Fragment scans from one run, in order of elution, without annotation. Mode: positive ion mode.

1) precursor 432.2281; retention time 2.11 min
strong (>30%): 153.054 185.083 215.092 259.119 383.190
medium (5-30%): 98.982 108.070 125.058 127.041 141.054 147.053 151.094 154.120 167.092 171.064 191.096 195.128 207.059 223.030 227.080 229.033 237.091 261.125 277.130 291.086 330.171 347.165 363.054 365.174 371.829 375.083 376.076 376.894 384.196 388.236 390.999

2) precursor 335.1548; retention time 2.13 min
strong (>30%): 152.072 200.124 208.164 222.109 251.057 290.995 310.921 319.168
medium (5-30%): 249.100 281.891

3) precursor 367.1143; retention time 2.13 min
strong (>30%): 321.122
medium (5-30%): 207.052 233.072 251.078 277.099 295.105 322.124
weak (<5%): 227.090

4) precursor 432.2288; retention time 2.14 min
strong (>30%): 87.035 141.053 151.098 153.049 171.064 215.088 227.086 259.112 261.130 277.128 321.112 347.172 383.188 383.878 384.188 413.926
medium (5-30%): 149.082 162.081 185.082 197.074 216.115 258.082 285.097 299.054 324.154 328.022 348.850 363.032 365.179 384.235 388.459 392.917 395.148 407.174 415.237 418.174

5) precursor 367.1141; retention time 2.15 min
strong (>30%): 321.121
medium (5-30%): 207.052 233.069 251.079 277.096 322.125
weak (<5%): 117.091 145.019 208.057 215.092 223.090 226.071 229.030 245.063 276.049 308.905 314.878 321.180

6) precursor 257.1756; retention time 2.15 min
strong (>30%): 158.114 176.098 176.976 185.095 197.071 227.085 239.176 240.154
medium (5-30%): 164.204

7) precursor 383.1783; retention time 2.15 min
strong (>30%): 89.058 99.043 107.072 115.120 125.058 133.088 141.054 151.098 153.053 154.065 185.077 215.093 216.099 219.116 222.072 227.083 238.142 277.128 300.892 304.072 313.060 335.094 343.082 365.812 373.127 381.122 381.202
medium (5-30%): 172.915 193.097 241.059 264.878 284.731 291.137 347.167 350.161 367.257

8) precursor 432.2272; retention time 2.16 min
strong (>30%): 215.091 383.189
medium (5-30%): 98.027 127.038 133.083 141.060 151.095 151.126 152.100 153.063 154.058 171.066 181.048 195.125 227.090 229.129 236.087 240.189 255.833 259.119 260.119 261.127 265.971 285.021 300.967 303.142 311.832 347.174 354.921 365.176 384.195 395.175 397.974 412.238 418.184 430.275

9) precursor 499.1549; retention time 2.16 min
strong (>30%): 137.062 453.165
medium (5-30%): 186.057 200.994 255.066 257.009 261.062 273.070 303.070 309.154 317.096 317.123 321.082 326.913 343.067 347.096 375.996 379.230 383.119 383.207 392.125 398.065 432.886 435.148 438.874 446.365 454.161 455.173 462.846 480.206 497.209
weak (<5%): 461.943 467.156 470.651

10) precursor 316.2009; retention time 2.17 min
strong (>30%): 102.092 123.117
medium (5-30%): 105.028 115.038 128.105 205.117 212.899 234.903 238.123 238.912 248.058 274.985 276.932 290.920 295.963 296.060 297.162 298.125 314.227
weak (<5%): 103.099

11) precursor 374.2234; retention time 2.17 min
strong (>30%): 357.211
medium (5-30%): 133.086 151.092 175.106 177.086 195.121 251.157 262.920 281.338 306.154 308.264 320.200 329.212 330.843 357.307 358.224 360.219
weak (<5%): 145.086 157.082 233.143 234.142 252.059 308.861 319.662 339.176 359.133

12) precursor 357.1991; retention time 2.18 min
strong (>30%): 101.061 107.068 133.088 145.084 153.020 185.081 195.119 196.128 215.091 229.156 257.194 267.130 295.176 311.193 317.219 355.186
medium (5-30%): 102.064 180.068 239.219 245.181 261.059 270.923 313.200 319.042

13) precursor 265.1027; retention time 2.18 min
strong (>30%): 146.080 168.053 190.067
medium (5-30%): 120.075 140.104 166.059 166.086 177.059 182.157 189.040 205.118 206.027 210.889 243.100 245.719 249.067

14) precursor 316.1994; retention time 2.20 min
strong (>30%): 102.090
medium (5-30%): 107.047 115.045 116.046 123.114 124.122 133.049 149.056 171.018 173.824 178.058 184.172 187.103 201.130 210.881 227.083 270.953 298.209

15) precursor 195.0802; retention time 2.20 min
strong (>30%): 136.075 138.061 139.069 151.083 158.970 176.071 176.939 176.983
medium (5-30%): 141.954 145.117 177.066 177.982

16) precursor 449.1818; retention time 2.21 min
strong (>30%): 180.055 199.106 209.893 211.039 219.009 239.083 251.020 261.986 299.016 305.120 305.825 311.005 313.064 319.117 327.070 344.126 352.284 359.244 361.235 370.979 374.934 379.174 379.205 389.073 399.943 401.026 404.886 419.183 422.092
medium (5-30%): 229.132 255.064 303.127 310.968 369.856 384.227 447.288

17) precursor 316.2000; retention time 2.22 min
strong (>30%): 102.090
medium (5-30%): 97.077 115.040 123.115 132.099 135.041 147.046 149.063 171.071 184.036 184.169 185.080 187.111 194.058 197.076 209.076 227.092 233.070 268.080 276.934 296.342 300.139 303.114 314.315
weak (<5%): 263.090 282.230

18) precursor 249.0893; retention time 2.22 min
strong (>30%): 163.028 189.042 207.057 227.075 233.085
medium (5-30%): 97.025 107.089 117.041 117.068 126.043 139.050 140.041 141.070 144.040 145.012 149.033 151.051 167.053 175.027 179.017 181.042 187.028 196.062 198.191 201.037 204.096 221.950 228.087 234.071 236.092 240.938
weak (<5%): 117.104 137.030 141.925

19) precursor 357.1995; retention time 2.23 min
strong (>30%): 101.059 133.088 134.087 145.086 177.116 189.115 215.130 227.082 251.205 269.133 295.173 331.218 338.860 338.903 349.232
medium (5-30%): 132.102 151.100 191.069 209.048 225.150 269.166 295.086 300.884 324.933 331.162 339.927 340.177 355.388

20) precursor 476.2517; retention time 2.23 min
strong (>30%): 185.079 259.117 427.217
medium (5-30%): 97.030 125.059 141.054 151.096 153.056 171.063 177.109 186.084 195.121 201.119 215.088 217.101 229.109 239.152 241.107 249.101 273.132 277.129 293.102 303.143 321.146 428.214 429.221
weak (<5%): 103.039 133.085 175.097 194.056 235.070 259.201 271.071 304.147 327.934 397.009

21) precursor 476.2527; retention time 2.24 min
strong (>30%): 215.090 249.099 259.116 303.143 427.216
medium (5-30%): 97.027 125.058 133.086 153.054 171.062 185.080 195.124 216.095 229.107 260.121 273.130 304.149 317.157 365.184 428.222 429.220 459.247
weak (<5%): 99.047 127.042 129.053 141.057 151.098 158.061 173.082 196.127 227.082 239.153 241.105 347.170 413.381 427.363

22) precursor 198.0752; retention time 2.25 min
strong (>30%): 139.057 176.069
medium (5-30%): 123.039 126.040 132.045 138.965 141.045 154.055 154.120 164.032 167.069 174.977 181.122 194.993
weak (<5%): 130.044 131.076 144.095 152.018 162.964

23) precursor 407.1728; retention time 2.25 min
strong (>30%): 124.038 227.014 249.097 255.063 260.096 267.003 271.088 313.957 335.172 359.975 386.883 387.882
medium (5-30%): 110.070 239.900 334.176 403.039 403.756 405.180

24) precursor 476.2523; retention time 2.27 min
strong (>30%): 259.117 303.142 427.216
medium (5-30%): 133.084 151.098 153.054 171.064 185.079 195.118 215.088 229.106 239.144 249.098 347.169 365.179 428.219 459.244
weak (<5%): 141.058 173.082 175.099 197.082 230.110 261.121 273.127 304.144 321.159

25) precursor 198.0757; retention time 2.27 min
strong (>30%): 123.037 125.033 132.046 145.053 154.053 167.061
medium (5-30%): 119.003 126.043 138.996 174.985 176.063 180.109 192.996
weak (<5%): 92.972 152.055 161.191

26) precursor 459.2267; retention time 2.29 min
strong (>30%): 153.055 215.091 259.117 303.143
medium (5-30%): 125.060 127.038 133.085 141.054 151.096 171.063 185.082 195.122 197.081 216.091 217.106 241.108 260.120 261.122 277.128 304.147 305.153 321.154 365.179 427.216
weak (<5%): 87.042 89.058 97.025 109.027 172.068 175.095 193.107 229.109 347.171 428.230

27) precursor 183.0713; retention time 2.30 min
strong (>30%): 139.048 159.969 161.064
medium (5-30%): 104.030 131.973 137.012 141.964 147.974 152.062 153.057 154.059 162.006 163.025 181.035

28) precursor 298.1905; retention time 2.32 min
strong (>30%): 95.112 120.081 133.082 140.034 193.062 224.139 225.089 231.044 235.917 260.982 276.930 280.208
medium (5-30%): 166.950 183.098 281.210

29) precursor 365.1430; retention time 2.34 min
strong (>30%): 363.162
medium (5-30%): 153.051 197.075 229.159 251.072 271.128 282.332 305.160 311.125 323.103 338.885 345.934
weak (<5%): 311.153

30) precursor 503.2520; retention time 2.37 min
strong (>30%): 153.054 195.122 215.091 259.117 303.144 471.242
medium (5-30%): 89.060 97.029 127.036 133.084 141.055 171.066 173.082 177.111 185.081 196.124 197.081 216.093 229.107 239.148 240.152 260.121 271.109 273.135 304.146 317.160 321.154 347.169 472.249
weak (<5%): 129.054 134.087 151.097 178.113 285.137 391.195 500.727

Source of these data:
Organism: Homo sapiens
MS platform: maXis
Study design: Skin swabs from healthy women were analysed by LC-MS/MS to study chemical changes on facial skin relevant to a beauty product. Samples come from several skin sites (A and B series, sites 01-03) across panelists and plates, with blanks and a reference personal care product.
Material: facial skin swab
Clinical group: healthy
Method: C18 reverse phase, ESI positive, maXis
Extract: ethanol-water 1:1
Project: Shiseido skin samples
